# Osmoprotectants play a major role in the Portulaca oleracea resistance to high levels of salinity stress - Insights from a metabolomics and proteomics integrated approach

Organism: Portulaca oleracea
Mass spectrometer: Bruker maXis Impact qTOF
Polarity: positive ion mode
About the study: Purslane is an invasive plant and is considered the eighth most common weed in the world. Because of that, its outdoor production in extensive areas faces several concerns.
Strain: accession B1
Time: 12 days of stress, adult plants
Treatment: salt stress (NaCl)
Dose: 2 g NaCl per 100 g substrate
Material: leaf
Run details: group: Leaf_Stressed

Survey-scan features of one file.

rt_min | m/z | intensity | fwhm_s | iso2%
4.08 | 907.626 | 9.8e2 | 8 | -
4.09 | 654.604 | 1.5e3 | 7 | -
4.09 | 762.503 | 1.1e3 | 10 | -
4.09 | 913.666 | 1.0e3 | 6 | -
4.09 | 639.488 | 9.7e2 | 8 | -
4.10 | 615.497 | 1.3e3 | 9 | -
4.10 | 471.795 | 1.2e3 | 10 | -
4.10 | 297.878 | 9.9e2 | 9 | -
4.10 | 489.806 | 9.5e2 | 4 | -
4.10 | 315.157 | 9.1e2 | 13 | -
4.11 | 740.520 | 1.7e3 | 10 | -
4.11 | 938.677 | 1.1e3 | 9 | -
4.12 | 943.632 | 1.7e3 | 9 | -
4.12 | 720.544 | 1.4e3 | 13 | -
4.12 | 344.228 | 1.2e3 | 53 | -
4.13 | 720.190 | 9.5e2 | 28 | -
4.13 | 359.315 | 8.8e2 | 14 | -
4.14 | 523.864 | 1.4e3 | 31 | -
4.16 | 867.620 | 1.2e3 | 65 | -
4.16 | 722.517 | 8.7e2 | 4 | -
4.16 | 623.032 | 8.3e2 | 7 | -
4.17 | 353.266 | 9.8e2 | 19 | -
4.17 | 896.640 | 9.6e2 | 27 | -
4.18 | 816.596 | 9.1e2 | 4 | -
4.18 | 920.549 | 8.8e2 | 12 | -
4.18 | 907.523 | 8.4e2 | 8 | -
4.19 | 934.516 | 1.1e3 | 6 | -
4.19 | 925.663 | 1.0e3 | 10 | -
4.19 | 753.549 | 1.0e3 | 10 | -
4.19 | 761.283 | 9.2e2 | 7 | -
4.19 | 493.423 | 8.8e2 | 9 | -
4.20 | 471.443 | 1.3e3 | 8 | -
4.21 | 308.193 | 9.7e2 | 5 | -
4.21 | 642.801 | 8.4e2 | 3 | -
4.22 | 486.306 | 1.2e3 | 48 | -
4.22 | 473.828 | 1.1e3 | 13 | -
4.22 | 300.895 | 9.1e2 | 12 | -
4.22 | 1013.226 | 8.6e2 | 17 | -
4.22 | 354.285 | 8.6e2 | 9 | -
4.23 | 821.586 | 1.1e3 | 10 | -
4.24 | 430.244 | 2.0e3 | 30 | -
4.24 | 295.300 | 1.3e3 | 9 | -
4.25 | 778.564 | 1.1e3 | 13 | -
4.25 | 297.879 | 1.1e3 | 4 | -
4.25 | 855.955 | 9.1e2 | 5 | -
4.26 | 795.538 | 1.8e3 | 9 | -
4.26 | 700.510 | 9.0e2 | 5 | -
4.26 | 897.142 | 9.8e2 | 66 | -
4.26 | 345.141 | 9.2e2 | 3 | -
4.27 | 964.694 | 2.0e3 | 10 | -
4.27 | 331.922 | 8.7e2 | 13 | -
4.27 | 874.967 | 8.0e2 | 6 | -
4.28 | 722.515 | 1.1e3 | 4 | -
4.28 | 984.206 | 1.1e3 | 7 | -
4.28 | 371.227 | 9.2e2 | 16 | -
4.28 | 905.579 | 8.4e2 | 4 | -
4.29 | 409.382 | 1.2e3 | 11 | -
4.29 | 393.297 | 1.1e3 | 9 | -
4.30 | 788.519 | 1.3e3 | 9 | -
4.31 | 301.141 | 2.2e3 | 22 | -
4.31 | 819.585 | 1.4e3 | 19 | -
4.31 | 777.898 | 9.4e2 | 13 | -
4.31 | 485.303 | 2.2e3 | 57 | -
4.31 | 766.536 | 1.7e3 | 10 | -
4.31 | 345.133 | 9.1e2 | 3 | -
4.32 | 835.565 | 1.0e3 | 19 | -
4.32 | 430.911 | 9.6e2 | 22 | -
4.33 | 810.080 | 9.8e2 | 14 | -
4.33 | 875.302 | 9.1e2 | 6 | -
4.34 | 796.541 | 9.2e2 | 9 | -
4.34 | 313.272 | 8.6e2 | 3 | -
4.36 | 751.535 | 9.3e2 | 20 | -
4.36 | 662.149 | 9.0e2 | 18 | -
4.36 | 693.496 | 8.5e2 | 5 | -
4.36 | 825.560 | 1.1e3 | 18 | -
4.36 | 767.538 | 9.5e2 | 9 | -
4.36 | 836.607 | 8.5e2 | 9 | -
4.36 | 984.201 | 8.3e2 | 4 | -
4.36 | 315.156 | 8.0e2 | 3 | -
4.37 | 804.596 | 1.1e3 | 12 | -
4.38 | 359.316 | 1.1e3 | 22 | -
4.38 | 799.604 | 1.1e3 | 21 | -
4.38 | 515.349 | 1.1e3 | 9 | -
4.38 | 324.153 | 8.8e2 | 8 | -
4.38 | 549.408 | 8.6e2 | 9 | -
4.39 | 700.509 | 1.1e3 | 15 | -
4.40 | 1013.226 | 9.5e2 | 19 | -
4.41 | 820.575 | 9.6e2 | 12 | -
4.41 | 446.371 | 1.7e3 | 10 | -
4.41 | 297.878 | 1.4e3 | 36 | -
4.41 | 952.557 | 1.3e3 | 10 | -
4.41 | 471.796 | 1.3e3 | 22 | -
4.41 | 925.661 | 1.1e3 | 22 | -
4.41 | 838.598 | 1.0e3 | 13 | -
4.41 | 297.243 | 8.5e2 | 12 | -
4.42 | 945.560 | 1.7e3 | 15 | -
4.42 | 495.833 | 9.3e2 | 20 | -
4.43 | 877.573 | 1.5e3 | 15 | -
4.43 | 790.612 | 1.4e3 | 19 | -
4.43 | 781.059 | 9.7e2 | 18 | -
4.43 | 913.997 | 8.2e2 | 9 | -
4.44 | 819.572 | 1.0e3 | 13 | -
4.44 | 372.320 | 8.7e2 | 12 | -
4.45 | 717.598 | 1.1e3 | 11 | -
4.45 | 1521.969 | 9.9e2 | 19 | -
4.45 | 787.913 | 9.9e2 | 6 | -
4.45 | 300.896 | 8.1e2 | 6 | -
4.45 | 490.862 | 8.0e2 | 8 | -
4.46 | 824.556 | 2.2e3 | 12 | -
4.46 | 894.316 | 8.9e2 | 13 | -
4.46 | 353.266 | 8.8e2 | 18 | -
4.46 | 803.594 | 1.3e3 | 21 | -
4.46 | 777.898 | 1.3e3 | 6 | -
4.46 | 719.855 | 1.1e3 | 27 | -
4.46 | 549.406 | 9.9e2 | 2 | -
4.47 | 954.564 | 2.2e3 | 8 | -
4.47 | 477.446 | 1.5e3 | 11 | -
4.47 | 745.592 | 1.4e3 | 11 | -
4.47 | 499.374 | 1.4e3 | 10 | -
4.47 | 921.537 | 1.1e3 | 8 | -
4.47 | 739.204 | 1.0e3 | 15 | -
4.47 | 642.802 | 9.4e2 | 12 | -
4.47 | 308.194 | 8.6e2 | 10 | -
4.48 | 354.285 | 9.0e2 | 21 | -
4.48 | 874.969 | 8.0e2 | 8 | -
4.49 | 661.813 | 9.6e2 | 6 | -
4.49 | 913.664 | 9.3e2 | 8 | -
4.50 | 804.596 | 1.1e3 | 5 | -
4.50 | 493.423 | 1.0e3 | 8 | -
4.50 | 693.494 | 1.0e3 | 12 | -
4.50 | 838.602 | 9.5e2 | 6 | -
4.50 | 855.955 | 8.6e2 | 9 | -
4.51 | 836.273 | 1.2e3 | 15 | -
4.51 | 687.442 | 1.1e3 | 9 | -
4.51 | 748.587 | 1.0e3 | 11 | -
4.51 | 324.153 | 9.1e2 | 4 | -
4.51 | 955.687 | 8.6e2 | 6 | -
4.51 | 903.560 | 8.2e2 | 6 | -
4.51 | 1070.766 | 1.1e3 | 13 | -
4.51 | 433.330 | 1.0e3 | 8 | -
4.51 | 297.242 | 8.3e2 | 3 | -
4.52 | 512.482 | 1.7e3 | 10 | -
4.52 | 720.527 | 8.6e2 | 27 | -
4.53 | 797.914 | 8.7e2 | 32 | -
4.54 | 853.657 | 1.7e3 | 10 | -
4.54 | 814.632 | 1.5e3 | 17 | -
4.54 | 868.625 | 1.0e3 | 14 | -
4.54 | 315.156 | 8.0e2 | 14 | -
4.55 | 703.414 | 2.0e3 | 8 | -
4.55 | 830.672 | 1.9e3 | 10 | -
4.55 | 494.473 | 1.4e3 | 5 | -
4.56 | 797.245 | 8.7e2 | 21 | -
4.56 | 535.413 | 8.6e2 | 7 | -
4.57 | 835.939 | 9.8e2 | 7 | -
4.57 | 681.161 | 8.5e2 | 19 | -
4.58 | 831.675 | 1.1e3 | 10 | -
4.58 | 815.637 | 1.0e3 | 28 | -
4.59 | 489.806 | 9.2e2 | 13 | -
4.59 | 603.772 | 8.5e2 | 3 | -
4.60 | 473.829 | 1.3e3 | 21 | -
4.60 | 1521.973 | 1.1e3 | 10 | -
4.61 | 436.278 | 9.9e2 | 22 | -
4.61 | 722.514 | 8.4e2 | 4 | -
4.61 | 592.501 | 1.1e3 | 9 | -
4.61 | 823.557 | 1.1e3 | 12 | -
4.61 | 813.620 | 9.9e2 | 11 | -
4.61 | 984.206 | 9.8e2 | 18 | -
4.62 | 509.849 | 9.2e2 | 60 | -
4.63 | 642.801 | 1.1e3 | 7 | -
4.64 | 807.589 | 1.5e3 | 18 | -
4.64 | 395.367 | 9.8e2 | 17 | -
4.64 | 810.080 | 9.1e2 | 8 | -
4.65 | 839.101 | 9.2e2 | 11 | -
4.66 | 313.274 | 1.8e3 | 10 | -
4.66 | 335.258 | 1.6e3 | 9 | -
4.66 | 573.487 | 1.1e3 | 6 | -
4.66 | 701.180 | 9.7e2 | 4 | -
4.66 | 341.305 | 9.3e2 | 16 | -
4.66 | 855.955 | 9.2e2 | 8 | -
4.66 | 817.262 | 8.3e2 | 19 | -
4.67 | 752.035 | 8.1e2 | 3 | -
4.67 | 468.389 | 8.1e2 | 11 | -
4.68 | 610.531 | 1.5e3 | 10 | -
4.68 | 615.487 | 1.4e3 | 10 | -
4.69 | 720.191 | 1.2e3 | 33 | -
4.69 | 983.704 | 9.7e2 | 18 | -
4.69 | 433.331 | 9.5e2 | 10 | -
4.70 | 926.164 | 1.3e3 | 51 | -
4.70 | 1041.745 | 1.1e3 | 28 | -
4.70 | 751.538 | 9.4e2 | 24 | -
4.70 | 874.968 | 9.3e2 | 5 | -
4.70 | 424.423 | 8.1e2 | 8 | -
4.71 | 549.406 | 1.1e3 | 17 | -
4.71 | 490.861 | 1.0e3 | 10 | -
4.71 | 1012.724 | 1.0e3 | 22 | -
4.71 | 295.300 | 9.8e2 | 34 | -
4.71 | 308.194 | 8.4e2 | 6 | -
4.71 | 406.327 | 8.4e2 | 4 | -
4.71 | 432.457 | 1.5e3 | 10 | -
4.71 | 739.203 | 1.2e3 | 46 | -
4.71 | 388.254 | 1.1e3 | 26 | -
4.71 | 331.923 | 8.4e2 | 11 | -
4.71 | 984.708 | 8.2e2 | 19 | -
4.72 | 925.662 | 9.5e2 | 56 | -
4.72 | 700.510 | 8.5e2 | 7 | -
4.73 | 681.162 | 1.1e3 | 7 | -
4.73 | 896.642 | 1.1e3 | 28 | -
4.73 | 661.815 | 9.8e2 | 11 | -
4.73 | 479.388 | 8.3e2 | 9 | -
4.74 | 836.608 | 9.7e2 | 13 | -
4.74 | 495.359 | 8.8e2 | 2 | -
4.74 | 550.629 | 8.6e2 | 7 | -
4.75 | 428.397 | 1.8e3 | 12 | -
4.75 | 722.518 | 9.2e2 | 6 | -
4.76 | 617.514 | 1.2e3 | 11 | -
4.76 | 324.152 | 9.2e2 | 15 | -
4.76 | 306.895 | 9.1e2 | 3 | -
4.77 | 423.420 | 1.8e3 | 9 | -
4.78 | 463.412 | 1.4e3 | 10 | -
4.78 | 378.900 | 1.0e3 | 17 | -
4.78 | 955.184 | 1.0e3 | 53 | -
4.78 | 1013.226 | 9.9e2 | 48 | -
4.78 | 441.430 | 9.4e2 | 9 | -
4.78 | 327.077 | 8.6e2 | 5 | -
4.78 | 331.924 | 8.1e2 | 6 | -
4.79 | 913.664 | 1.0e3 | 10 | -
4.79 | 797.243 | 1.0e3 | 5 | -
4.79 | 952.356 | 8.8e2 | 4 | -
4.80 | 723.017 | 8.6e2 | 9 | -
4.81 | 499.373 | 1.2e3 | 9 | -
4.81 | 300.930 | 1.0e3 | 7 | -
4.81 | 662.148 | 9.8e2 | 11 | -
4.81 | 855.955 | 8.6e2 | 8 | -
4.82 | 393.297 | 1.7e3 | 4 | -
4.84 | 759.220 | 1.7e3 | 17 | -
4.84 | 903.563 | 9.2e2 | 4 | -
4.84 | 979.685 | 8.8e2 | 6 | -
4.85 | 431.241 | 8.7e2 | 10 | -
4.86 | 471.796 | 1.8e3 | 7 | -
4.86 | 489.806 | 1.8e3 | 7 | -
4.86 | 336.930 | 9.6e2 | 6 | -
4.86 | 453.785 | 9.4e2 | 3 | -
4.86 | 495.833 | 9.0e2 | 24 | -
4.86 | 810.078 | 1.1e3 | 8 | -
4.86 | 777.898 | 9.2e2 | 23 | -
4.86 | 623.032 | 8.6e2 | 6 | -
4.86 | 816.593 | 8.6e2 | 31 | -
4.87 | 1222.991 | 8.9e2 | 4 | -
4.90 | 438.379 | 1.0e3 | 95 | -
4.91 | 377.327 | 9.8e2 | 3 | -
4.91 | 836.607 | 8.7e2 | 3 | -
4.92 | 324.152 | 9.0e2 | 17 | -
4.93 | 936.532 | 9.5e2 | 15 | -
4.93 | 345.136 | 9.1e2 | 7 | -
4.94 | 483.380 | 1.4e3 | 15 | -
4.94 | 461.363 | 1.3e3 | 48 | -
4.94 | 393.296 | 1.2e3 | 11 | -
4.94 | 896.641 | 1.1e3 | 18 | -
4.94 | 354.283 | 9.8e2 | 8 | -
4.94 | 315.156 | 9.1e2 | 20 | -
4.95 | 308.194 | 1.0e3 | 7 | -
4.95 | 797.245 | 8.7e2 | 11 | -
4.96 | 801.620 | 1.3e3 | 16 | -
4.96 | 822.642 | 1.4e3 | 11 | -
4.96 | 802.560 | 1.0e3 | 13 | -
4.96 | 984.204 | 9.3e2 | 14 | -
4.97 | 937.535 | 8.6e2 | 7 | -
4.98 | 763.301 | 1.4e3 | 12 | -
4.98 | 763.247 | 1.2e3 | 9 | -
4.98 | 868.122 | 1.0e3 | 8 | -
4.98 | 1521.973 | 9.2e2 | 11 | -
4.99 | 471.796 | 1.3e3 | 7 | -
4.99 | 763.020 | 1.2e3 | 7 | -
4.99 | 904.534 | 1.2e3 | 11 | -
4.99 | 882.556 | 9.7e2 | 6 | -
5.00 | 457.265 | 1.7e3 | 3 | -
5.00 | 854.577 | 9.8e2 | 7 | -
5.01 | 823.645 | 8.8e2 | 9 | -
5.01 | 549.407 | 1.3e3 | 11 | -
5.01 | 778.566 | 9.1e2 | 36 | -
5.01 | 836.610 | 8.8e2 | 2 | -
5.02 | 662.149 | 9.3e2 | 6 | -
5.03 | 884.647 | 1.5e3 | 11 | -
5.03 | 313.275 | 9.6e2 | 11 | -
5.03 | 803.590 | 8.7e2 | 7 | -
5.05 | 766.614 | 2.0e3 | 12 | -
5.05 | 821.591 | 1.0e3 | 20 | -
5.05 | 897.142 | 1.0e3 | 8 | -
5.05 | 1042.247 | 9.2e2 | 5 | -
5.06 | 395.367 | 1.5e3 | 11 | -
5.06 | 746.570 | 2.0e3 | 10 | -
5.06 | 1002.643 | 1.4e3 | 8 | -
5.07 | 821.601 | 9.7e2 | 4 | -
5.07 | 359.316 | 8.3e2 | 8 | -
5.07 | 345.134 | 8.2e2 | 4 | -
5.08 | 934.657 | 1.9e3 | 10 | -
5.08 | 870.700 | 8.8e2 | 7 | -
5.08 | 806.611 | 8.4e2 | 7 | -
5.09 | 682.635 | 1.6e3 | 9 | -
5.09 | 869.678 | 1.3e3 | 12 | -
5.09 | 747.574 | 1.3e3 | 11 | -
5.09 | 468.390 | 8.7e2 | 16 | -
5.10 | 371.229 | 8.8e2 | 2 | -
5.11 | 805.608 | 1.5e3 | 11 | -
5.11 | 986.619 | 9.8e2 | 9 | -
5.11 | 680.482 | 8.6e2 | 16 | -
5.11 | 399.362 | 1.6e3 | 9 | -
5.11 | 847.697 | 1.4e3 | 12 | -
5.11 | 482.405 | 1.1e3 | 100 | -
5.11 | 353.266 | 9.7e2 | 33 | -
5.11 | 756.552 | 8.4e2 | 7 | -
5.12 | 894.653 | 1.1e3 | 6 | -
5.12 | 299.258 | 8.2e2 | 6 | -
5.12 | 874.634 | 8.1e2 | 11 | -
5.13 | 984.205 | 1.3e3 | 58 | -
5.13 | 411.363 | 1.2e3 | 9 | -
5.13 | 406.329 | 8.7e2 | 9 | -
5.14 | 722.515 | 9.2e2 | 8 | -
5.14 | 642.804 | 8.6e2 | 5 | -
5.15 | 341.305 | 8.6e2 | 7 | -
5.16 | 441.298 | 1.5e3 | 16 | -
5.16 | 547.540 | 8.7e2 | 10 | -
5.16 | 315.156 | 8.3e2 | 9 | -
5.16 | 295.300 | 8.2e2 | 3 | -
5.16 | 954.684 | 1.2e3 | 149 | -
5.16 | 868.120 | 9.6e2 | 11 | -
5.16 | 430.914 | 8.9e2 | 12 | -
5.16 | 839.101 | 8.8e2 | 6 | -
5.16 | 855.287 | 8.8e2 | 13 | -
5.17 | 360.323 | 9.6e2 | 27 | -
5.17 | 1070.766 | 9.6e2 | 9 | -
5.17 | 642.467 | 8.6e2 | 8 | -
5.18 | 878.586 | 1.7e3 | 9 | -
5.18 | 495.833 | 8.8e2 | 6 | -
5.19 | 826.573 | 1.2e3 | 13 | -
5.19 | 913.997 | 8.6e2 | 6 | -
5.20 | 424.898 | 1.3e3 | 4 | -
5.21 | 946.573 | 1.7e3 | 9 | -
5.21 | 428.397 | 1.9e3 | 10 | -
5.21 | 372.320 | 1.0e3 | 43 | -
5.21 | 490.426 | 8.0e2 | 5 | -
5.22 | 436.278 | 1.6e3 | 61 | -
5.22 | 896.643 | 9.9e2 | 15 | -
5.22 | 855.957 | 9.0e2 | 23 | -
5.22 | 431.243 | 8.2e2 | 13 | -
5.22 | 971.708 | 8.0e2 | 7 | -
5.24 | 546.536 | 1.6e3 | 11 | -
5.24 | 797.914 | 1.0e3 | 24 | -
5.24 | 388.254 | 8.9e2 | 17 | -
5.25 | 681.162 | 8.4e2 | 13 | -
5.25 | 295.299 | 8.1e2 | 7 | -
5.26 | 445.422 | 9.2e2 | 3 | -
5.26 | 486.307 | 9.2e2 | 13 | -
5.26 | 473.399 | 1.3e3 | 10 | -
5.26 | 550.629 | 1.0e3 | 18 | -
5.27 | 413.415 | 1.3e3 | 12 | -
5.27 | 739.874 | 1.0e3 | 8 | -
5.27 | 308.195 | 8.1e2 | 10 | -
5.27 | 933.007 | 8.0e2 | 6 | -
5.28 | 758.884 | 1.2e3 | 23 | -
5.28 | 453.407 | 8.4e2 | 7 | -
5.29 | 445.368 | 1.2e3 | 19 | -
5.29 | 867.621 | 1.1e3 | 26 | -
5.29 | 300.896 | 1.0e3 | 11 | -
5.29 | 823.570 | 1.0e3 | 11 | -
5.30 | 1012.725 | 8.4e2 | 14 | -
5.30 | 933.345 | 8.1e2 | 4 | -
5.30 | 952.361 | 1.1e3 | 5 | -
5.32 | 453.785 | 1.1e3 | 4 | -
5.32 | 875.304 | 1.1e3 | 62 | -
5.33 | 471.795 | 2.0e3 | 3 | -
5.33 | 489.806 | 1.6e3 | 5 | -
5.33 | 471.867 | 1.1e3 | 5 | -
5.33 | 297.878 | 1.0e3 | 9 | -
5.33 | 466.353 | 9.4e2 | 10 | -
5.33 | 700.508 | 8.6e2 | 15 | -
5.34 | 331.284 | 8.9e2 | 4 | -
5.35 | 450.379 | 1.9e3 | 9 | -
5.35 | 324.153 | 1.0e3 | 13 | -
5.35 | 526.432 | 8.1e2 | 10 | -
5.35 | 593.513 | 1.8e3 | 5 | -
5.35 | 314.277 | 1.6e3 | 8 | -
5.35 | 634.473 | 1.1e3 | 9 | -
5.35 | 1041.745 | 1.0e3 | 22 | -
5.35 | 839.101 | 1.0e3 | 18 | -
5.36 | 410.386 | 1.9e3 | 5 | -
5.36 | 802.640 | 1.7e3 | 6 | -
5.36 | 490.860 | 1.1e3 | 8 | -
5.37 | 445.424 | 1.2e3 | 8 | -
5.38 | 722.514 | 9.7e2 | 5 | -
5.39 | 809.581 | 1.1e3 | 46 | -
5.39 | 955.185 | 1.1e3 | 37 | -
5.39 | 758.220 | 8.5e2 | 9 | -
5.40 | 870.622 | 1.4e3 | 9 | -
5.40 | 983.702 | 1.1e3 | 28 | -
5.40 | 971.705 | 8.2e2 | 4 | -
5.40 | 772.586 | 1.5e3 | 8 | -
5.40 | 991.050 | 1.0e3 | 4 | -
5.41 | 284.957 | 2.1e3 | 45 | -
5.42 | 473.829 | 1.0e3 | 27 | -
